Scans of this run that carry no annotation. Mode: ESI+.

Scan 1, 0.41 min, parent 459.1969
86.093	10
110.054	13
116.073	5
132.063	5
132.100	45
141.022	6
149.012	5
152.070	100
153.075	14
173.041	5
196.034	6
221.010	7
223.061	5
372.071	6

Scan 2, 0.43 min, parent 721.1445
116.993	1
196.034	16
197.038	1
203.049	1
221.003	12
242.981	1
372.066	100
372.996	1
373.069	16
374.069	2
388.038	1
394.053	1
721.151	5

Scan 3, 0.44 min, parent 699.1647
116.990	1
174.050	2
196.034	20
197.038	2
203.051	1
221.003	15
222.007	1
350.087	3
372.066	100
373.070	15
374.069	2
388.044	1

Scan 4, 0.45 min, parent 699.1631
116.991	1
174.052	1
196.033	20
197.037	2
221.003	15
350.083	3
372.066	100
373.069	17
374.072	2

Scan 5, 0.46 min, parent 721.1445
116.990	1
174.050	1
196.034	15
197.035	2
221.003	12
242.985	1
275.990	1
372.066	100
373.069	17
374.071	4
388.038	2
394.046	2
721.141	5

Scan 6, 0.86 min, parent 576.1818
121.027	58
122.019	3
122.035	3
146.057	15
147.066	3
159.024	3
159.092	4
160.095	2
188.070	100
189.074	15
196.058	59
197.065	9
205.097	14
206.098	4

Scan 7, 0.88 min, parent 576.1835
118.065	5
121.027	56
132.080	3
146.061	4
159.030	4
159.092	5
170.060	3
188.008	3
188.071	100
189.073	20
196.059	63
197.062	9
205.100	15
343.044	2

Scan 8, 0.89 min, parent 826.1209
146.058	3
159.092	1
188.071	39
189.074	5
205.099	10
475.993	1
477.985	2
540.005	1
622.030	100
623.036	13
624.023	2

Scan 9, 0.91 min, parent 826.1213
144.078	3
146.064	2
147.065	2
159.091	2
188.070	48
189.073	6
205.098	12
206.104	3
218.045	2
540.013	2
621.863	2
622.029	100
623.032	14
624.039	5

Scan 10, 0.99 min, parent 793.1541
137.096	4
154.122	27
155.108	2
155.125	2
172.132	100
173.137	10
174.138	1
194.116	1
622.022	1

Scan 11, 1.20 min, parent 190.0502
89.036	4
116.047	34
117.057	5
118.061	5
134.056	8
135.060	4
136.052	7
137.052	4
144.023	4
144.042	22
145.047	6
162.055	100
163.055	22

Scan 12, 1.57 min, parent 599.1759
152.031	6
204.007	5
206.023	13
207.032	1
247.051	11
248.036	3
287.098	7
288.094	1
293.057	11
335.067	100
336.070	19
337.031	1
337.064	6
470.055	1

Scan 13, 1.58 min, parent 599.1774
152.031	9
153.038	2
204.008	5
206.024	12
207.026	1
247.048	6
248.035	5
287.102	6
293.055	9
317.052	2
334.999	2
335.067	100
336.068	18
337.071	4

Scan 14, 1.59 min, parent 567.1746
206.049	11
236.066	5
259.072	51
260.069	10
277.086	100
278.084	14
287.101	9
288.103	5
300.105	5
303.074	9
344.128	9
345.119	7
479.197	7
567.178	5

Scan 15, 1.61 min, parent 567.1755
97.991	5
160.029	5
188.039	4
206.045	4
210.045	5
224.062	4
230.053	4
259.076	30
260.060	5
277.086	100
278.087	14
287.098	11
303.072	7
344.129	8

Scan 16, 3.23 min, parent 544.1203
122.055	5
129.106	3
140.071	5
152.069	25
153.032	3
153.070	7
184.043	25
185.052	13
320.084	3
335.114	3
368.086	100
369.087	13
370.082	5
541.273	3

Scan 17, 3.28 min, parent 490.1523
97.007	6
98.016	5
111.025	6
112.036	5
123.027	24
124.033	100
125.025	7
125.038	10
155.076	28
156.079	15
159.043	8
199.081	5
283.080	6
314.121	23

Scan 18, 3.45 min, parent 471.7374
110.071	90
132.101	21
159.092	68
165.077	23
169.080	14
173.128	16
195.085	16
296.152	100
297.151	26
306.119	37
316.126	22
324.144	91
325.145	15
435.183	22

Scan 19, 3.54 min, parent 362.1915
89.062	78
145.018	100
161.064	61
188.058	59
207.053	75
219.059	68
237.053	67
238.996	61
245.075	70
251.023	59
277.092	95
287.130	69
338.689	74
359.185	81

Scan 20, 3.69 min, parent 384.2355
89.060	4
108.048	3
133.080	3
138.057	5
154.050	3
185.051	6
198.035	3
207.091	4
221.107	100
222.113	12
228.051	4
247.117	7
307.074	6
336.167	12

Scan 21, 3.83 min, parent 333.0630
198.080	18
212.088	15
213.102	29
225.068	9
226.074	50
227.077	12
227.117	19
229.096	19
237.104	8
240.089	20
241.097	100
242.099	25
255.110	37
283.107	22

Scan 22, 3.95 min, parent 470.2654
108.085	5
126.092	6
140.064	5
152.070	6
166.086	9
180.102	11
269.085	5
272.157	8
285.156	6
345.103	5
345.182	100
346.183	14
347.185	7
470.263	22

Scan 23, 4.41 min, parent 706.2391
151.980	31
309.224	20
325.217	21
327.233	79
328.238	18
359.202	69
361.219	100
362.223	23
391.176	46
512.200	31
530.202	39
531.214	21
644.011	29
706.236	34

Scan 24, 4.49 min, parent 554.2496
91.054	4
148.007	7
223.111	4
333.893	4
484.242	7
518.276	6
536.245	11
537.233	5
554.248	100

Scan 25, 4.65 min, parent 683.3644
126.092	11
176.117	11
192.103	52
194.118	54
204.102	18
205.097	10
266.103	100
303.168	24
319.201	20
331.125	12
486.260	9
506.346	58
507.350	14
622.023	16

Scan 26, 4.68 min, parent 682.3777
126.090	13
192.099	21
194.119	39
204.100	22
266.104	100
267.104	13
303.170	38
319.207	15
391.190	21
430.291	12
457.160	10
506.349	40
507.352	17
622.022	13

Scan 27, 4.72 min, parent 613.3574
141.017	5
159.114	6
180.102	78
181.105	9
227.179	7
239.186	7
241.196	10
253.196	13
257.188	5
349.292	11
367.302	13
385.313	100
386.317	12
403.326	12

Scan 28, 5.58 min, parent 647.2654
190.086	12
207.114	7
255.108	13
286.132	7
299.136	100
300.141	21
301.117	15
326.127	7
327.133	14
329.141	8
413.172	6
441.163	10
443.177	12
647.273	20

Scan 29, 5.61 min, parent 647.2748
115.039	8
190.084	18
205.095	12
255.113	22
286.130	9
299.135	100
300.143	24
301.116	9
313.156	10
327.129	11
441.162	15
442.171	10
443.177	13
647.270	32

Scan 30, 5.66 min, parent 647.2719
205.098	7
227.125	7
255.108	10
283.107	8
300.145	6
313.156	100
314.157	23
315.131	7
341.150	12
425.165	6
441.164	10
443.182	7
444.186	5
647.269	22

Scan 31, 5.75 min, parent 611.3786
180.101	54
181.105	6
184.069	2
194.078	4
194.118	100
195.121	15
196.123	1
255.212	1
305.194	2
317.188	3
319.199	3
320.209	1
437.185	2
438.198	2

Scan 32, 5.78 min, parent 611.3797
120.079	3
126.086	2
135.121	2
152.109	4
180.072	2
180.102	68
181.106	5
194.116	100
195.121	13
225.098	2
248.095	2
311.137	2
319.192	2

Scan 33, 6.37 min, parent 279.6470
104.107	32
112.989	40
124.999	37
131.002	12
136.932	11
149.011	10
154.942	24
172.949	21
180.956	25
184.072	100
190.962	30
198.971	23
210.967	10
216.978	40

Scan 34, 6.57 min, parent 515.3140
104.107	59
146.982	17
184.073	11
216.977	9
240.099	5
313.273	32
314.276	5
334.960	6
449.198	7
459.247	100
460.253	5
478.260	5
478.326	19
479.331	5

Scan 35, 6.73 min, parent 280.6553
104.106	32
112.990	13
124.998	20
131.002	11
136.931	20
154.941	12
162.946	11
172.951	18
180.956	14
184.072	100
190.963	20
198.968	16
216.978	35
228.979	16

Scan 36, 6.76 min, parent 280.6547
104.107	31
112.989	16
125.000	23
136.930	24
149.022	35
154.941	15
163.015	12
172.956	14
180.954	14
184.071	100
190.964	21
198.968	17
216.979	39
228.979	20

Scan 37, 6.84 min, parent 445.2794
121.066	11
123.078	18
141.055	19
149.059	26
151.075	40
167.071	40
169.050	45
169.084	19
195.065	100
196.068	13
197.080	20
213.074	12
223.060	59
241.069	14

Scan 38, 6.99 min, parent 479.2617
104.107	9
109.096	8
175.033	6
184.072	18
252.855	5
261.188	6
423.192	10
477.276	12
479.263	100

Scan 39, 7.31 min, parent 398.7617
86.096	8
124.999	16
163.016	12
181.021	11
184.074	35
198.967	11
319.193	41
320.200	8
337.206	100
338.207	28
339.195	8
339.222	8
341.202	7
355.224	8

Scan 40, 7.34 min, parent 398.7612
124.994	7
162.947	9
163.017	20
181.025	8
184.074	33
185.068	7
216.977	7
264.269	8
313.206	14
319.196	45
320.194	9
331.218	8
337.204	100
338.203	8

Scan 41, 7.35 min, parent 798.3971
86.095	3
89.056	2
133.084	8
147.046	3
177.115	4
184.073	100
185.076	6
191.073	4
225.047	2
281.053	5
282.054	3
299.062	47
300.063	10
301.054	4

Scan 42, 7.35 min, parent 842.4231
115.075	8
161.115	9
177.113	9
184.072	50
185.071	11
205.143	9
281.048	11
299.063	100
300.060	24
502.331	12
721.468	9
723.476	8
781.549	9
782.575	8

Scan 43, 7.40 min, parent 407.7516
124.996	25
142.999	10
163.015	25
174.986	8
181.027	11
184.074	100
189.000	26
225.040	11
262.253	10
264.269	13
279.091	9
333.150	9
334.165	12
335.166	12

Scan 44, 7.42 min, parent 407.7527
109.101	11
124.973	9
125.000	22
130.998	10
163.009	15
167.036	10
174.987	10
184.070	100
185.006	10
185.076	13
189.009	11
262.241	10
264.268	21
334.165	17

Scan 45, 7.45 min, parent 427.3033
86.096	5
125.004	7
131.088	6
163.016	19
171.027	6
179.064	6
184.068	10
216.971	10
241.106	5
311.289	8
331.212	7
337.204	23
345.210	10
427.305	100

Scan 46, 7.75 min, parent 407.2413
125.001	24
163.014	44
174.993	19
181.047	13
184.073	100
185.009	12
189.011	19
203.021	15
225.041	16
262.249	14
264.265	17
334.167	12
335.161	16
407.241	98

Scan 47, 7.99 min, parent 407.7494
124.999	18
142.996	8
153.019	7
163.014	30
166.062	7
170.996	9
181.028	11
184.072	100
189.005	20
201.004	7
203.025	10
264.264	14
334.165	10
335.170	8

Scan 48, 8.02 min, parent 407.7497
125.000	27
157.016	11
163.015	34
170.995	12
174.990	12
181.019	9
184.073	100
185.010	15
189.006	27
191.004	9
262.253	17
264.266	16
334.168	12
335.161	9

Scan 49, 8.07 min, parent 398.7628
86.097	13
117.959	14
124.999	39
157.023	8
163.014	15
184.072	64
262.252	24
264.270	13
319.202	21
331.216	9
337.159	9
337.202	100
338.212	18
339.216	10

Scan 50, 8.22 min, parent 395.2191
116.973	18
143.002	20
148.960	20
170.995	22
173.010	19
174.990	100
176.984	28
177.004	20
185.009	30
187.002	15
187.027	19
189.006	54
191.003	22
203.018	23

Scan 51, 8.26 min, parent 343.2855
84.962	6
98.984	9
104.106	6
125.001	9
184.072	100
185.066	6
193.098	5
264.267	63
265.271	16

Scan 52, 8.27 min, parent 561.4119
149.131	6
184.072	15
185.068	4
190.995	5
197.083	8
241.082	4
339.232	5
559.386	8
559.432	20
561.411	100

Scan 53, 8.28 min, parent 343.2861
82.065	7
125.000	13
184.073	100
185.070	8
207.016	5
262.258	6
264.267	44
265.255	12

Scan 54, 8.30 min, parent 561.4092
151.078	9
167.068	7
179.074	8
184.075	14
195.064	8
197.079	11
213.074	17
223.044	8
223.068	7
241.072	40
251.131	9
339.252	10
559.398	10
561.415	100

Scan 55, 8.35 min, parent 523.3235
93.070	3
149.092	2
184.073	27
185.072	3
221.155	2
225.060	2
251.202	3
347.187	2
465.243	9
466.250	5
467.265	8
521.177	2
521.311	63
523.322	100

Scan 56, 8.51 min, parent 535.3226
184.072	14
282.276	8
283.280	6
363.174	6
405.185	5
479.261	17
535.323	100

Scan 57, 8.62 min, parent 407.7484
86.096	31
125.000	22
163.013	35
174.994	15
181.030	16
184.073	100
185.013	21
185.076	19
189.002	18
190.997	9
199.030	11
262.252	16
264.270	28
265.269	10

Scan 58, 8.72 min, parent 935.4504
133.082	5
147.048	12
148.046	4
149.040	6
184.070	10
191.075	6
225.046	5
233.119	4
235.095	5
283.995	4
305.979	7
357.068	4
478.325	6
935.448	100

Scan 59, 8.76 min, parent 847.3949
86.093	3
125.000	3
133.084	6
147.047	9
148.050	2
184.072	100
185.079	4
191.079	3
235.101	2
355.070	2
478.326	4
502.303	2
504.330	4
847.396	75

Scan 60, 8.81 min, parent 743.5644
184.024	1
184.073	100
185.075	5
306.284	1
341.299	1
502.339	1
603.535	13
604.541	5
605.545	1
743.565	56

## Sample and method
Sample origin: Homo sapiens
MS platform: maXis
Study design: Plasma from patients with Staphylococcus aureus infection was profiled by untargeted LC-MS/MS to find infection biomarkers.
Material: plasma
Study: S aureus infection biomarkers
Keywords: GNPS, Metabolomics, plasma, human
